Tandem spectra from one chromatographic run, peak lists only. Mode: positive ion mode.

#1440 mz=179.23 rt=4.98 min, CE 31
109.06 : 100; 95.11 : 66; 161.14 : 37; 119.09 : 36; 123.00 : 31; 133.11 : 28; 135.12 : 21; 81.19 : 19; 105.19 : 19; 137.13 : 12; 121.19 : 11; 83.17 : 11; 69.11 : 10; 134.18 : 9; 132.13 : 9; 110.17 : 6; 151.10 : 6; 146.96 : 5; 67.09 : 5; 179.13 : 5; 96.21 : 5; 162.15 : 4; 93.11 : 4; 124.13 : 4; 111.16 : 3; 150.02 : 3; 120.16 : 3; 107.12 : 3

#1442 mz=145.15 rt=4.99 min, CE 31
85.12 : 100; 127.07 : 56; 86.10 : 6; 103.20 : 5; 99.13 : 4

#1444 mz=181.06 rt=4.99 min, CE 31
134.14 : 100; 133.15 : 69; 135.13 : 24; 148.98 : 9; 163.05 : 7; 162.04 : 6; 132.16 : 5; 161.02 : 2

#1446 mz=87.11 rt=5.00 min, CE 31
69.10 : 100; 55.18 : 61; 57.13 : 6; 59.15 : 3

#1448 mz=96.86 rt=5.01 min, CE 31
69.22 : 100; 55.06 : 79; 79.15 : 18; 67.08 : 6

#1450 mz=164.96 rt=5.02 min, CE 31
133.09 : 100; 132.06 : 9; 133.98 : 3

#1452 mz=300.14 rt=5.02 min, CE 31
283.05 : 100; 281.15 : 3

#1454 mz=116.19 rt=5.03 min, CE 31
70.12 : 100; 84.04 : 16

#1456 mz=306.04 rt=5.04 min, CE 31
271.12 : 100; 288.95 : 87; 287.13 : 65; 273.10 : 41; 259.09 : 33; 288.16 : 26; 277.16 : 23; 275.16 : 22; 261.10 : 22; 274.33 : 14; 263.08 : 12; 245.08 : 11; 249.17 : 11; 260.08 : 9; 203.12 : 9; 269.24 : 8; 145.16 : 8; 278.99 : 7; 296.13 : 7; 217.10 : 7; 231.05 : 7; 247.08 : 6; 278.04 : 6; 292.24 : 6; 290.51 : 6; 215.32 : 6; 177.20 : 5; 222.17 : 5

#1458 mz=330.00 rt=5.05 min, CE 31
295.07 : 100; 312.28 : 4; 313.10 : 3; 283.13 : 2; 311.15 : 2

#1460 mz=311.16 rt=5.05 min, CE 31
293.17 : 100; 279.12 : 73; 167.20 : 45; 311.35 : 30; 292.20 : 27; 278.17 : 27; 294.11 : 27; 280.21 : 18; 264.90 : 17; 296.07 : 17; 265.95 : 15; 177.19 : 12; 275.29 : 11; 238.51 : 10; 281.11 : 9; 267.58 : 9; 237.18 : 7; 274.64 : 7; 277.38 : 7; 296.94 : 7; 235.07 : 6; 301.65 : 6; 185.14 : 6; 241.22 : 5; 261.07 : 5; 252.22 : 5; 174.20 : 5; 257.10 : 5

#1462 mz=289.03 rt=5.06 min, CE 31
270.20 : 100; 271.21 : 37; 118.17 : 15; 257.02 : 10; 144.10 : 10; 243.06 : 10; 145.12 : 6; 242.06 : 4; 245.19 : 4; 253.23 : 4; 256.21 : 4; 261.22 : 3; 260.29 : 3; 246.13 : 3; 275.00 : 3; 272.07 : 3; 229.18 : 3; 216.39 : 2; 100.19 : 2; 244.09 : 2; 187.17 : 2; 226.06 : 2

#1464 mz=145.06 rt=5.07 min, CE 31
85.12 : 100; 127.06 : 70; 73.09 : 67; 86.13 : 7; 99.09 : 6; 103.11 : 6; 126.11 : 4; 98.32 : 4; 100.95 : 3

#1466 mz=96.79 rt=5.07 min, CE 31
55.14 : 100; 69.15 : 82; 68.11 : 17; 78.99 : 12; 67.28 : 10

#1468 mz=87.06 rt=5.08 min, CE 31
69.10 : 100; 55.08 : 95; 57.16 : 10

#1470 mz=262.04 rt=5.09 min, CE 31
243.12 : 100; 229.02 : 63; 229.94 : 63; 233.08 : 55; 245.11 : 47; 262.25 : 43; 244.11 : 39; 215.07 : 33; 217.17 : 32; 219.07 : 31; 234.12 : 27; 231.01 : 26; 205.21 : 20; 216.01 : 20; 201.11 : 19; 191.27 : 18; 218.17 : 18; 220.26 : 17; 248.02 : 15; 187.10 : 14; 203.12 : 13; 235.15 : 12; 175.15 : 12; 178.09 : 12; 149.17 : 12; 225.11 : 12; 177.09 : 11; 190.30 : 11

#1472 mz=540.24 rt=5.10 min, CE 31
523.17 : 100; 521.41 : 55; 522.44 : 40; 507.34 : 22; 509.43 : 20; 493.05 : 19; 510.63 : 14; 508.46 : 13; 503.80 : 10; 494.00 : 9; 465.46 : 8; 468.29 : 8; 524.45 : 8; 285.79 : 7; 494.91 : 7; 480.29 : 7; 362.30 : 6; 530.13 : 6; 383.12 : 6; 437.26 : 6; 281.15 : 6; 300.15 : 6; 485.01 : 6; 483.69 : 6; 479.42 : 5; 478.56 : 5; 398.66 : 5; 459.08 : 5

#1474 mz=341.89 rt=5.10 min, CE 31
324.98 : 100; 309.12 : 11; 323.12 : 10; 295.08 : 8; 310.26 : 4; 239.10 : 3; 311.20 : 2; 267.10 : 2

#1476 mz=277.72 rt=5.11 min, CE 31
259.22 : 100; 201.09 : 57; 219.12 : 55; 241.21 : 43; 235.16 : 40; 260.13 : 29; 244.96 : 27; 231.09 : 13; 234.52 : 11; 217.20 : 11; 249.24 : 10; 220.13 : 9; 202.23 : 8; 246.08 : 7; 236.13 : 6; 242.23 : 5; 262.96 : 5; 221.19 : 5; 161.17 : 5; 177.23 : 5; 233.06 : 4; 203.16 : 4; 260.98 : 4; 215.00 : 4; 232.16 : 4; 246.95 : 3; 248.04 : 3; 121.12 : 3

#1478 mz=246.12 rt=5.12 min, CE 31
229.09 : 100; 228.36 : 35; 227.13 : 17; 199.05 : 12; 213.08 : 8; 200.05 : 6; 215.02 : 5; 201.05 : 5; 217.04 : 5; 156.09 : 5; 203.04 : 5; 237.69 : 3; 231.25 : 3; 190.13 : 3; 202.15 : 3; 246.12 : 3; 214.20 : 3; 189.14 : 2; 230.14 : 2; 218.12 : 2; 175.21 : 2

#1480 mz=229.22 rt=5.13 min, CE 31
155.09 : 100; 154.32 : 24; 173.07 : 8; 109.21 : 5

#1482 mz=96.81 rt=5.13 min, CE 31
69.08 : 100; 55.18 : 65; 79.14 : 10; 80.99 : 3

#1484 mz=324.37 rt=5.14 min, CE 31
306.31 : 100; 100.21 : 34; 305.34 : 31; 288.28 : 23; 287.30 : 22; 307.38 : 17; 113.15 : 12; 221.22 : 10; 280.29 : 9; 262.37 : 8; 286.39 : 7; 244.27 : 6; 235.22 : 6; 261.26 : 6; 304.48 : 5; 99.59 : 5; 239.24 : 5; 258.31 : 4; 218.37 : 4; 220.28 : 4; 263.35 : 4; 222.25 : 4; 207.26 : 4; 243.36 : 4; 128.19 : 4; 277.30 : 3; 245.24 : 3; 225.20 : 3

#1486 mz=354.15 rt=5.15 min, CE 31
174.93 : 100; 103.08 : 73; 336.72 : 29; 335.13 : 2

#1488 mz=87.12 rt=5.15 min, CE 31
55.09 : 100; 69.09 : 76; 57.21 : 12; 87.14 : 3

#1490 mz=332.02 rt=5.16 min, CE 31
297.09 : 100; 315.10 : 2; 314.29 : 2

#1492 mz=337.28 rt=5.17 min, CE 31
319.15 : 100; 263.25 : 70; 277.08 : 43; 320.37 : 43; 304.55 : 35; 197.08 : 28; 301.22 : 26; 291.50 : 24; 305.33 : 21; 318.23 : 19; 285.30 : 18; 295.28 : 17; 265.12 : 16; 264.35 : 15; 292.28 : 13; 323.15 : 12; 292.98 : 12; 309.20 : 11; 329.36 : 10; 141.30 : 10; 169.48 : 10; 223.26 : 10; 279.07 : 9; 337.48 : 9; 129.31 : 8; 127.06 : 8; 185.24 : 8; 302.20 : 8

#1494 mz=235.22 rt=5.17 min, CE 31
179.14 : 100; 180.21 : 10; 123.13 : 3

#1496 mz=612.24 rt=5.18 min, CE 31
595.27 : 100; 354.98 : 37; 356.11 : 36; 592.92 : 33; 593.56 : 30; 594.35 : 30; 599.55 : 28; 579.31 : 27; 565.46 : 21; 566.39 : 16; 357.00 : 15; 283.23 : 13; 600.36 : 13; 564.73 : 13; 581.31 : 12; 431.33 : 12; 567.36 : 12; 358.08 : 10; 591.09 : 9; 577.12 : 9; 580.49 : 9; 331.42 : 9; 229.73 : 8; 568.55 : 8; 310.45 : 7; 320.38 : 7; 300.26 : 7; 585.81 : 7

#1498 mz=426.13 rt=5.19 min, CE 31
373.18 : 100; 355.30 : 20; 390.91 : 14

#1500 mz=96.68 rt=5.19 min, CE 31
55.27 : 100; 79.23 : 32; 69.13 : 23; 80.22 : 20; 67.01 : 17; 78.59 : 17; 96.84 : 11

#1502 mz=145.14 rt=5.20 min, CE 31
85.09 : 100; 127.05 : 52; 86.10 : 6; 103.20 : 5; 99.08 : 4

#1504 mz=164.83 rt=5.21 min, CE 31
132.99 : 100; 131.99 : 17; 133.95 : 5; 147.07 : 2

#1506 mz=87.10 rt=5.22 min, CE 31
55.10 : 100; 69.11 : 75; 57.11 : 7

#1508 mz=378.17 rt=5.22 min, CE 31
360.89 : 100; 288.92 : 36; 145.05 : 23; 216.78 : 16; 144.43 : 4

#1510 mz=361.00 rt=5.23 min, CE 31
361.26 : 100; 343.30 : 81; 342.39 : 69; 315.08 : 65; 329.46 : 55; 332.17 : 51; 328.58 : 41; 305.17 : 36; 287.25 : 35; 333.20 : 31; 330.87 : 31; 301.19 : 31; 327.42 : 28; 300.08 : 27; 316.25 : 27; 344.25 : 27; 302.18 : 24; 318.05 : 24; 334.05 : 24; 288.57 : 23; 237.18 : 23; 235.02 : 22; 346.05 : 22; 286.28 : 19; 265.23 : 18; 261.20 : 18; 269.23 : 18; 325.35 : 17

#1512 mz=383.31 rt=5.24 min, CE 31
365.00 : 100; 383.11 : 40; 363.89 : 35; 366.32 : 33; 359.68 : 26; 293.15 : 25; 282.24 : 18; 311.18 : 17; 327.12 : 17; 305.36 : 15; 224.91 : 14; 322.46 : 14; 137.09 : 12; 351.25 : 11; 323.41 : 11; 291.48 : 10; 324.22 : 9; 278.93 : 9; 283.15 : 8; 185.24 : 8; 325.93 : 8; 339.45 : 7; 307.95 : 7; 142.30 : 7; 307.32 : 6; 202.31 : 6; 294.08 : 5; 146.30 : 4

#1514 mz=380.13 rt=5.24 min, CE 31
361.99 : 100; 361.34 : 21; 290.01 : 21; 289.24 : 12; 145.08 : 11; 362.95 : 8; 217.05 : 7; 146.03 : 7; 217.84 : 5; 216.22 : 3; 144.46 : 2; 290.98 : 2

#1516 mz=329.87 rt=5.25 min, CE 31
311.21 : 100; 297.17 : 65; 298.83 : 53; 286.30 : 46; 301.04 : 44; 287.23 : 42; 300.08 : 35; 285.08 : 30; 283.15 : 28; 273.18 : 25; 304.95 : 21; 244.24 : 20; 330.25 : 20; 313.32 : 20; 255.18 : 19; 256.70 : 19; 215.20 : 16; 231.03 : 16; 293.74 : 15; 314.76 : 13; 161.25 : 12; 252.91 : 11; 290.73 : 10; 173.09 : 10; 179.22 : 9; 228.94 : 9; 241.28 : 9; 247.30 : 9

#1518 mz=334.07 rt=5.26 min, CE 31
299.15 : 100; 317.26 : 12; 316.65 : 8; 315.21 : 7; 305.02 : 6; 303.14 : 5; 301.36 : 5; 277.25 : 5; 291.13 : 4; 302.22 : 3; 306.13 : 3; 289.05 : 3; 279.10 : 3; 271.05 : 3; 334.42 : 2; 287.37 : 2; 273.12 : 2; 313.29 : 2

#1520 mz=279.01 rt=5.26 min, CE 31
204.82 : 100; 149.07 : 25; 219.16 : 2

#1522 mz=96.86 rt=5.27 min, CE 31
69.17 : 100; 55.12 : 82; 68.49 : 22; 97.08 : 17; 79.00 : 14

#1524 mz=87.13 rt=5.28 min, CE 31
55.10 : 100; 69.15 : 71; 57.18 : 6; 87.13 : 2

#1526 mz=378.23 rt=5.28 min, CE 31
360.95 : 100; 289.08 : 28; 145.08 : 25; 216.59 : 17; 360.34 : 14; 288.46 : 9; 144.34 : 3

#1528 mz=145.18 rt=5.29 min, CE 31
85.11 : 100; 127.04 : 52; 86.09 : 7; 103.18 : 5; 99.03 : 3

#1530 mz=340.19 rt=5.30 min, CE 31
231.15 : 100; 323.09 : 69; 213.17 : 19; 305.27 : 17; 189.14 : 9; 249.10 : 8; 321.26 : 7; 307.10 : 6; 247.16 : 4; 203.24 : 3; 311.03 : 3; 308.16 : 3; 147.15 : 2; 187.27 : 2; 304.57 : 2; 293.07 : 2

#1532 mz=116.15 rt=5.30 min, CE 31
70.09 : 100; 84.10 : 12

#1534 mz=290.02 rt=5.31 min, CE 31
273.08 : 100; 272.38 : 40; 271.19 : 24; 257.04 : 10; 280.49 : 5; 261.17 : 5; 258.14 : 5; 229.01 : 5; 214.93 : 4; 255.20 : 4; 243.12 : 4; 177.10 : 4; 245.10 : 3; 259.14 : 3; 233.24 : 3; 247.11 : 3; 262.15 : 2; 274.44 : 2; 227.06 : 2; 275.20 : 2; 213.17 : 2; 200.99 : 2; 221.20 : 2

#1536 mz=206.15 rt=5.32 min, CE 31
191.18 : 100

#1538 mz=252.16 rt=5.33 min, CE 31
223.06 : 100; 233.17 : 14; 224.07 : 8; 224.99 : 8; 234.23 : 7; 191.08 : 5; 176.99 : 5; 209.12 : 5; 235.22 : 4; 219.15 : 4; 206.29 : 3; 204.90 : 3; 207.09 : 3; 237.51 : 3; 220.14 : 2

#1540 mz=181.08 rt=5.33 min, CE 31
134.12 : 100; 133.17 : 66; 135.13 : 21; 163.06 : 15; 149.11 : 10; 116.15 : 6; 132.25 : 6; 162.03 : 5; 161.08 : 2

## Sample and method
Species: Rattus norvegicus
Instrument: Thermo Q Exactive Orbitrap
Run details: method: positive mode, reversed phase C18-PFP; material: brain tissue; chromatography: Reversed phase; ACE Excel 2 C18-PFP (100 x 2.1mm, 2um)
Title: Cocaine administration and withdrawal
